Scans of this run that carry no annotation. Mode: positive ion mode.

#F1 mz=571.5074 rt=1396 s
mzs = np.array([124.0868, 569.4912, 571.5068])
intensities = np.array([10, 104, 1000])

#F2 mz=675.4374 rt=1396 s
mzs = np.array([124.0871, 611.4661, 673.5367, 673.5749, 675.4377])
intensities = np.array([30, 84, 24, 52, 1000])

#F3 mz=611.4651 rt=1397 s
mzs = np.array([357.2393, 611.4647])
intensities = np.array([29, 1000])

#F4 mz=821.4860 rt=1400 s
mzs = np.array([419.2222, 431.1869, 432.1912, 433.2385, 434.2436, 445.2042, 445.2402, 446.2082, 447.2174, 448.2210, 459.2185, 460.2246, 461.2327, 462.2386, 505.2241, 761.4630, 819.5895, 821.4862])
intensities = np.array([71, 58, 59, 114, 77, 138, 41, 89, 185, 66, 120, 114, 141, 61, 68, 60, 65, 1000])

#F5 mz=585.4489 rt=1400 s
mzs = np.array([529.3873, 530.3901, 583.5079, 585.4491])
intensities = np.array([467, 167, 44, 1000])

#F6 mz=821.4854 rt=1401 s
mzs = np.array([431.1866, 432.1927, 432.2308, 433.2392, 434.2440, 445.2012, 446.2088, 447.2173, 448.2228, 459.2184, 460.2252, 461.2325, 462.2373, 473.2354, 474.2379, 761.4636, 819.5898, 821.4858])
intensities = np.array([96, 44, 48, 135, 80, 102, 95, 184, 56, 109, 143, 157, 44, 65, 50, 53, 104, 1000])

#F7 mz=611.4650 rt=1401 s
mzs = np.array([611.4651])
intensities = np.array([1000])

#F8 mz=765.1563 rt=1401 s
mzs = np.array([763.5435, 765.1570])
intensities = np.array([55, 1000])

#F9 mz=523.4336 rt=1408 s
mzs = np.array([453.3694, 455.3846, 456.3871, 521.4533, 523.4333])
intensities = np.array([70, 184, 55, 86, 1000])

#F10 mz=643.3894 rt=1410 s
mzs = np.array([641.5095, 641.5483, 643.3898])
intensities = np.array([36, 141, 1000])

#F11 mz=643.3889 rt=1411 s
mzs = np.array([641.5114, 641.5478, 643.3894])
intensities = np.array([32, 135, 1000])

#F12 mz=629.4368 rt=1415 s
mzs = np.array([90.9768, 561.4482, 562.4525, 563.4527, 627.4958, 627.5321])
intensities = np.array([142, 1000, 328, 91, 50, 122])

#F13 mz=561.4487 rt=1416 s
mzs = np.array([237.1463, 559.4693, 559.5062, 561.4489])
intensities = np.array([49, 84, 173, 1000])

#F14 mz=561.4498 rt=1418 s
mzs = np.array([237.1466, 559.4714, 559.5062, 561.4498])
intensities = np.array([107, 93, 248, 1000])

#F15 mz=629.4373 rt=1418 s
mzs = np.array([90.9770, 541.5330, 561.4490, 562.4532, 563.4570, 627.5314])
intensities = np.array([197, 47, 1000, 359, 89, 209])

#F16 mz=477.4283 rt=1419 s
mzs = np.array([475.4142, 477.4287])
intensities = np.array([41, 1000])

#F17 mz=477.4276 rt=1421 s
mzs = np.array([475.4114, 477.4278])
intensities = np.array([32, 1000])

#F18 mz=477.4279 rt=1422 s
mzs = np.array([477.4285])
intensities = np.array([1000])

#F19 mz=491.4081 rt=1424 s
mzs = np.array([489.4280, 491.4079])
intensities = np.array([14, 1000])

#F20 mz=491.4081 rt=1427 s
mzs = np.array([489.4286, 491.4078])
intensities = np.array([8, 1000])

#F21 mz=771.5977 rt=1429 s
mzs = np.array([90.9769, 226.9521, 362.9267, 769.6315, 771.5957])
intensities = np.array([85, 182, 92, 56, 1000])

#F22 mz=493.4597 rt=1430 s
mzs = np.array([491.4075, 493.4597])
intensities = np.array([524, 1000])

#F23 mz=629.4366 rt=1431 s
mzs = np.array([90.9772, 561.4497, 562.4529, 563.4554, 627.4976, 627.5309, 627.5681])
intensities = np.array([112, 1000, 355, 56, 27, 83, 33])

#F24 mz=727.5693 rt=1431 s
mzs = np.array([684.4227, 685.4285, 727.5698])
intensities = np.array([150, 54, 1000])

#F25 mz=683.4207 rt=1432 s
mzs = np.array([613.4763, 683.4206])
intensities = np.array([22, 1000])

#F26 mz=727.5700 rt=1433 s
mzs = np.array([683.4193, 684.4241, 685.4269, 686.4291, 727.5706])
intensities = np.array([43, 571, 215, 43, 1000])

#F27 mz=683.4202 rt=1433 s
mzs = np.array([683.4206, 683.5425])
intensities = np.array([1000, 15])

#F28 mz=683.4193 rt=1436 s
mzs = np.array([683.4199, 683.5438])
intensities = np.array([1000, 119])

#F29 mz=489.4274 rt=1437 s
mzs = np.array([487.3610, 487.4469, 489.4283])
intensities = np.array([127, 22, 1000])

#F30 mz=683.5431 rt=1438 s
mzs = np.array([595.3768, 596.3802, 613.4791, 614.4850, 621.4278, 622.4313, 636.4510, 637.4542, 638.4590, 683.5430])
intensities = np.array([97, 43, 46, 28, 26, 15, 158, 67, 17, 1000])

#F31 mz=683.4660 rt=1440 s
mzs = np.array([432.3003, 595.3752, 596.3794, 597.3835, 613.4788, 614.4821, 621.4271, 622.4307, 636.4507, 637.4543, 638.4592, 681.5295])
intensities = np.array([86, 487, 230, 52, 165, 63, 589, 235, 1000, 526, 106, 36])

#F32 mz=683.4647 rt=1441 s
mzs = np.array([432.3005, 595.3748, 596.3775, 597.3833, 613.4791, 621.4252, 622.4314, 636.4503, 637.4538, 638.4584])
intensities = np.array([73, 591, 230, 54, 77, 176, 83, 1000, 486, 120])

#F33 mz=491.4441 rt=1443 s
mzs = np.array([235.1673, 489.4284, 491.4432])
intensities = np.array([71, 76, 1000])

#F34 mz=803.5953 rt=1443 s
mzs = np.array([803.5950])
intensities = np.array([1000])

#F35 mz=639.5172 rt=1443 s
mzs = np.array([637.5474, 639.5169])
intensities = np.array([16, 1000])

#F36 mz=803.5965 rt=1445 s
mzs = np.array([803.5943])
intensities = np.array([1000])

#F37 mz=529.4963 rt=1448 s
mzs = np.array([527.4812, 529.4968])
intensities = np.array([191, 1000])

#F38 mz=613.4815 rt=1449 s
mzs = np.array([611.5383, 613.4805])
intensities = np.array([208, 1000])

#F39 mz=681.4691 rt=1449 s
mzs = np.array([90.9773, 595.3756, 613.4806, 614.4835, 615.4877, 621.4280, 636.4498, 637.4540])
intensities = np.array([78, 56, 1000, 393, 126, 38, 128, 49])

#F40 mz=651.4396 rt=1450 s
mzs = np.array([523.2859, 649.4490, 649.5374, 651.4386])
intensities = np.array([23, 32, 22, 1000])

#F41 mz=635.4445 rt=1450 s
mzs = np.array([226.9521, 228.1127, 243.1360, 359.2209, 377.2842, 563.3503, 577.3643, 579.3766, 605.3963, 606.3990, 607.4046, 620.4219, 633.4552, 635.4436])
intensities = np.array([19, 16, 32, 9, 8, 10, 11, 7, 125, 50, 12, 13, 12, 1000])

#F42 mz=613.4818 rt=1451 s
mzs = np.array([611.5374, 613.4809])
intensities = np.array([154, 1000])

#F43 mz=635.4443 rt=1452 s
mzs = np.array([226.9513, 228.1126, 243.1363, 244.1398, 377.2854, 401.2448, 547.3190, 563.3496, 575.3513, 577.3650, 578.3706, 579.3804, 605.3971, 606.4005, 607.4030, 620.4206, 621.4245, 635.4443])
intensities = np.array([6, 23, 50, 8, 10, 6, 6, 9, 9, 11, 8, 8, 123, 59, 11, 13, 6, 1000])

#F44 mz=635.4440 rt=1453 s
mzs = np.array([226.9525, 228.1125, 243.1366, 244.1398, 377.2837, 401.2456, 549.3335, 563.3502, 575.3500, 577.3658, 578.3697, 579.3793, 605.3971, 606.4004, 607.4047, 620.4207, 621.4230, 635.4438])
intensities = np.array([7, 21, 51, 7, 9, 6, 5, 8, 9, 10, 8, 8, 135, 63, 12, 15, 6, 1000])

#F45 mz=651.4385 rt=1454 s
mzs = np.array([523.2825, 524.2864, 537.2985, 538.3055, 651.4390])
intensities = np.array([24, 6, 7, 10, 1000])

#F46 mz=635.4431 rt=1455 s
mzs = np.array([226.9526, 228.1125, 243.1361, 244.1398, 377.2857, 387.2307, 401.2446, 547.3184, 563.3500, 575.3503, 577.3652, 578.3722, 579.3809, 605.3967, 606.4004, 607.4032, 620.4208, 635.4444])
intensities = np.array([10, 22, 59, 8, 8, 6, 6, 7, 10, 10, 11, 7, 8, 131, 64, 11, 11, 1000])

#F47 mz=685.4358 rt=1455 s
mzs = np.array([685.4360])
intensities = np.array([1000])

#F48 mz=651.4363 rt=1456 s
mzs = np.array([523.2820, 649.4512, 651.4382])
intensities = np.array([21, 16, 1000])

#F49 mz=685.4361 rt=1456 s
mzs = np.array([685.4362, 685.7939])
intensities = np.array([1000, 10])

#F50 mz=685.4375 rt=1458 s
mzs = np.array([685.4365, 685.7966])
intensities = np.array([1000, 11])

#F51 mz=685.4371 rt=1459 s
mzs = np.array([685.4366, 685.7927])
intensities = np.array([1000, 9])

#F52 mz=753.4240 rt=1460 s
mzs = np.array([94.0653, 685.4365, 686.4402, 687.4425, 688.4478, 751.5330])
intensities = np.array([92, 1000, 468, 97, 27, 108])

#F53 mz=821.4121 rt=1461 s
mzs = np.array([158.0967, 158.1543, 161.1082, 162.1283, 685.4366, 686.4399, 687.4421, 751.5351])
intensities = np.array([28, 55, 160, 118, 1000, 403, 83, 36])

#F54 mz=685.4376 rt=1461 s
mzs = np.array([685.4362, 685.7955])
intensities = np.array([1000, 9])

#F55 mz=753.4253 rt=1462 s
mzs = np.array([88.1122, 94.0654, 685.4359, 686.4386, 687.4448, 751.5330])
intensities = np.array([32, 124, 1000, 424, 104, 89])

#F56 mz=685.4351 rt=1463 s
mzs = np.array([685.4368, 685.7939])
intensities = np.array([1000, 9])

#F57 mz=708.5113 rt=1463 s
mzs = np.array([147.1179, 251.0473, 327.0785, 328.0821, 383.1417, 384.1447, 439.2037, 495.2665, 496.2687, 551.3282, 552.3317, 575.4653, 607.3906, 608.3934, 609.3948, 663.4543, 664.4565, 665.4603])
intensities = np.array([49, 268, 1000, 205, 249, 74, 74, 129, 48, 400, 145, 59, 779, 322, 64, 737, 365, 79])

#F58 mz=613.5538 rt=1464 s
mzs = np.array([611.5357, 613.5536])
intensities = np.array([208, 1000])

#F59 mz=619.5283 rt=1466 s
mzs = np.array([323.2565, 617.5493, 619.5277])
intensities = np.array([136, 45, 1000])

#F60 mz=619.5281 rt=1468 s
mzs = np.array([323.2567, 324.2609, 617.5469, 619.5287])
intensities = np.array([158, 30, 18, 1000])

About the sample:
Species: Pseudo-nitzschia multistriata
MS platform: Bruker Daltonics maXis series
Preparation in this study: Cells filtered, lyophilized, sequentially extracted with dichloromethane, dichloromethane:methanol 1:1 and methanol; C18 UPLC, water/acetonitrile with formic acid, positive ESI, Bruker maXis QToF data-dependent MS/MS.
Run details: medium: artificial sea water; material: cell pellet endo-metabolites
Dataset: MetaboLights MTBLS1714 - GNPS A metabolomics exploration of the sexual phase in the marine diatom Pseudo-nitzschia multistriata
Accession: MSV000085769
